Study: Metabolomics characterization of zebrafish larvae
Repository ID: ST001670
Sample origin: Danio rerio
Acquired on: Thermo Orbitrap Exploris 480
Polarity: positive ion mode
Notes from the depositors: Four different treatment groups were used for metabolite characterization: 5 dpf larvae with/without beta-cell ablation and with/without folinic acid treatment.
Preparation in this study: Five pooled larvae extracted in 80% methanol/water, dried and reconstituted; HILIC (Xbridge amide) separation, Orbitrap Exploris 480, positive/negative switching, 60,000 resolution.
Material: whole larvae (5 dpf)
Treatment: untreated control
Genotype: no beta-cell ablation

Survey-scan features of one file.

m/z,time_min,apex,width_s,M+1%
213.123,7.24,3.0e5,5,-
390.187,7.24,2.8e5,3,-
556.260,7.24,2.7e5,5,28
678.342,7.24,2.5e5,5,-
75.076,7.24,2.1e5,4,-
587.268,7.24,1.9e5,3,24
318.166,7.24,1.8e5,6,-
274.092,7.24,1.8e5,3,-
546.277,7.24,1.3e5,4,-
210.062,7.24,1.3e5,3,-
435.608,7.24,1.2e5,3,-
292.103,7.24,1.2e5,3,-
557.151,7.24,1.2e5,5,-
225.087,7.24,1.2e5,3,-
550.241,7.24,1.1e5,3,-
279.102,7.24,1.1e5,5,-
462.220,7.24,1.1e5,3,-
604.283,7.24,1.1e5,3,-
377.242,7.24,1.0e5,7,-
376.172,7.24,1.0e5,5,-
677.339,7.24,1.0e5,3,-
117.029,7.24,9.3e4,5,-
420.162,7.24,8.9e4,3,-
123.055,7.24,8.5e4,12,-
429.234,7.24,8.5e4,6,-
287.138,7.24,8.3e4,3,-
184.125,7.24,8.0e4,5,-
418.129,7.24,7.8e4,3,-
539.319,7.24,7.7e4,5,-
273.172,7.24,7.7e4,3,-
273.123,7.24,7.4e4,3,-
120.078,7.24,7.3e4,4,-
702.164,7.24,7.1e4,3,-
333.085,7.24,6.9e4,3,-
377.142,7.24,6.6e4,5,-
273.101,7.24,6.4e4,7,-
628.137,7.25,6.6e5,3,-
362.085,7.25,5.3e5,4,-
121.081,7.25,3.9e5,4,-
625.116,7.25,3.4e5,3,25
551.245,7.25,2.9e5,3,-
362.193,7.25,2.9e5,4,-
229.106,7.25,2.6e5,7,-
190.107,7.25,2.6e5,4,-
187.108,7.25,2.4e5,4,-
213.111,7.25,2.3e5,4,-
723.153,7.25,1.8e5,3,-
130.086,7.25,1.8e5,6,-
117.068,7.25,1.7e5,3,-
725.169,7.25,1.3e5,3,-
630.071,7.25,1.2e5,3,-
415.058,7.25,1.2e5,4,-
842.425,7.25,1.1e5,4,50
302.171,7.25,1.1e5,5,-
375.115,7.25,1.0e5,3,-
215.102,7.25,9.5e4,4,-
346.111,7.25,8.7e4,5,-
134.118,7.25,8.6e4,4,-
361.082,7.25,8.6e4,3,-
146.075,7.25,8.4e4,3,-
645.164,7.25,8.3e4,3,-
144.066,7.25,8.2e4,3,-
590.267,7.25,8.1e4,3,-
208.064,7.25,6.7e4,3,-
89.071,7.25,6.4e4,9,-
276.144,7.27,4.0e5,3,-
379.181,7.27,3.9e5,4,-
173.021,7.27,3.8e5,3,-
383.122,7.27,3.4e5,3,-
174.015,7.27,3.4e5,3,-
98.984,7.27,3.3e5,3,-
414.127,7.27,3.3e5,4,-
453.235,7.27,3.0e5,3,-
265.085,7.27,2.9e5,4,-
176.031,7.27,2.8e5,3,-
336.135,7.27,2.4e5,3,-
184.027,7.27,2.2e5,3,-
394.140,7.27,2.2e5,3,-
227.103,7.27,2.1e5,3,-
393.137,7.27,2.1e5,3,-
627.135,7.27,1.9e5,3,-
245.113,7.27,1.9e5,4,-
174.149,7.27,1.9e5,6,-
362.156,7.27,1.8e5,3,-
195.100,7.27,1.8e5,4,-
532.262,7.27,1.7e5,3,-
398.142,7.27,1.5e5,3,-
343.198,7.27,1.5e5,4,-
432.085,7.27,1.5e5,4,-
423.602,7.27,1.4e5,3,-
297.108,7.27,1.3e5,4,-
191.042,7.27,1.3e5,3,-
272.160,7.27,1.3e5,5,-
499.281,7.27,1.3e5,3,69
391.182,7.27,1.2e5,3,-
290.124,7.27,1.2e5,8,-
213.160,7.27,1.1e5,5,-
146.027,7.27,1.1e5,5,-
334.161,7.27,1.0e5,7,-
168.065,7.27,1.0e5,3,-
260.087,7.27,8.6e4,3,-
378.178,7.27,7.5e4,3,-
170.092,7.27,7.4e4,3,-
548.257,7.27,6.9e4,3,-
261.091,7.28,6.3e5,4,-
324.059,7.28,4.6e5,4,-
615.155,7.28,3.7e5,5,-
227.167,7.28,3.4e5,4,-
375.188,7.28,3.1e5,4,-
414.235,7.28,1.6e5,5,-
176.113,7.28,1.5e5,4,-
262.085,7.28,1.4e5,5,-
284.080,7.28,1.2e5,5,-
361.171,7.28,9.0e4,8,-
452.232,7.28,7.9e4,3,-
471.149,7.28,7.0e4,4,-
299.100,7.29,4.9e5,5,-
363.076,7.29,4.0e5,5,-
212.114,7.29,2.2e5,5,-
176.092,7.29,2.1e5,5,-
248.113,7.29,1.6e5,4,-
320.087,7.29,1.6e5,4,-
335.064,7.29,1.5e5,4,-
327.106,7.29,1.4e5,4,-
103.087,7.29,9.9e4,10,-
213.054,7.29,7.4e4,3,-
100.063,7.30,6.8e5,4,-
343.098,7.30,4.2e5,4,-
99.055,7.30,4.0e5,5,-
246.145,7.30,3.7e5,7,-
140.082,7.30,3.3e5,5,-
318.105,7.30,2.7e5,5,-
72.068,7.30,2.4e5,5,-
111.079,7.30,2.3e5,5,-
137.082,7.30,2.0e5,5,-
689.299,7.30,1.9e5,5,-
99.068,7.30,1.8e5,5,-
83.060,7.30,1.6e5,15,-
100.039,7.30,1.6e5,3,-
149.082,7.30,1.5e5,5,-
112.087,7.30,1.3e5,5,-
398.203,7.30,1.1e5,3,-
95.060,7.30,8.3e4,6,-
174.124,7.31,1.8e5,3,-
71.060,7.31,1.1e5,5,-
113.071,7.31,7.5e4,5,-
531.148,7.32,6.8e5,3,-
405.010,7.32,5.9e5,7,-
195.017,7.32,5.8e5,7,-
186.059,7.32,5.8e5,5,-
234.025,7.32,5.4e5,3,-
675.283,7.32,4.9e5,5,32
216.014,7.32,4.5e5,3,-
326.207,7.32,4.2e5,12,-
743.187,7.32,4.0e5,3,-
243.080,7.32,3.8e5,3,-
416.034,7.32,3.7e5,4,-
445.061,7.32,3.2e5,3,-
194.118,7.32,3.0e5,7,-
425.084,7.32,3.0e5,5,-
245.161,7.32,2.6e5,3,-
430.041,7.32,1.8e5,5,-
432.209,7.32,1.6e5,4,-
268.104,7.32,1.6e5,20,-
322.107,7.32,1.5e5,6,-
168.036,7.32,1.5e5,3,-
179.048,7.32,1.4e5,3,-
303.092,7.32,1.4e5,3,-
194.045,7.32,1.3e5,7,-
547.103,7.32,1.3e5,3,-
349.055,7.32,1.2e5,4,-
80.280,7.32,1.1e5,3,-
96.068,7.32,8.6e4,7,-
135.060,7.33,5.5e5,5,-
179.093,7.33,3.8e5,3,-
149.058,7.33,3.2e5,5,-
175.071,7.33,2.5e5,7,-
163.098,7.33,2.4e5,5,-
197.103,7.33,2.3e5,5,-
475.144,7.33,2.3e5,5,-
469.130,7.33,2.2e5,6,-
196.119,7.33,2.0e5,5,-
845.150,7.33,1.7e5,3,-
88.051,7.33,1.6e5,7,-
601.133,7.33,1.6e5,7,-
170.081,7.33,1.6e5,47,-
90.054,7.33,1.4e5,9,-
162.112,7.33,1.3e5,8,-
177.087,7.33,1.3e5,5,-
344.059,7.33,9.7e4,5,-
87.092,7.36,3.3e5,14,-
148.053,7.37,3.8e5,6,-
276.071,7.37,1.5e5,5,-
290.021,7.37,1.5e5,6,-
106.062,7.37,1.4e5,5,-
570.132,7.37,1.2e5,3,-
151.064,7.37,1.1e5,5,-
130.905,7.37,9.8e4,56,-
135.088,7.38,5.4e5,4,-
219.116,7.38,5.3e5,7,16
